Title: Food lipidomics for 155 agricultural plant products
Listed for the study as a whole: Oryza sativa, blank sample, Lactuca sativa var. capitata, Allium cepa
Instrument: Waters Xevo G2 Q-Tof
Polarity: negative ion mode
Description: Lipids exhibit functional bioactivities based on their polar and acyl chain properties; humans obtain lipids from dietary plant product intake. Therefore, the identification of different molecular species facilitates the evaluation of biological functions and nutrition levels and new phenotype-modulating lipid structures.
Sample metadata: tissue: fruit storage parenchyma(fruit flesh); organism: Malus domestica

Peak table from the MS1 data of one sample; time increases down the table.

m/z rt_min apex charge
132.870 0.42 5.6e2 -
319.944 0.46 5.6e2 -
133.014 0.48 1.0e4 -
275.020 0.48 9.6e2 -
115.003 0.49 4.6e3 -
322.717 0.50 8.2e2 -
320.711 0.50 4.8e2 -
331.949 0.54 2.9e3 -
290.993 0.54 4.9e2 -
134.019 0.55 7.1e2 -
322.712 0.58 5.4e2 -
225.955 0.59 9.8e2 -
181.966 0.59 7.7e2 -
290.989 0.60 5.6e2 -
320.954 0.63 6.3e2 -
222.911 0.64 6.1e2 -
176.843 0.70 9.0e2 -
275.019 0.71 5.7e2 -
180.841 0.79 6.4e2 -
320.958 0.79 5.9e2 -
332.951 0.79 5.7e2 -
109.040 0.83 4.9e2 -
176.842 0.91 1.1e3 -
320.955 0.93 6.0e2 -
147.029 0.93 6.9e2 -
109.040 0.96 5.5e2 -
221.907 0.98 5.6e2 -
225.959 1.02 5.8e2 -
289.022 1.02 5.3e2 -
176.844 1.04 9.4e2 -
182.839 1.11 8.5e2 -
320.716 1.14 7.2e2 -
322.713 1.15 6.4e2 -
225.959 1.16 5.2e2 -
215.940 1.18 5.8e2 -
485.331 1.18 6.1e2 -
178.844 1.19 1.6e3 -
331.951 1.27 1.3e3 -
180.841 1.28 6.5e2 -
100.929 1.28 6.3e2 -
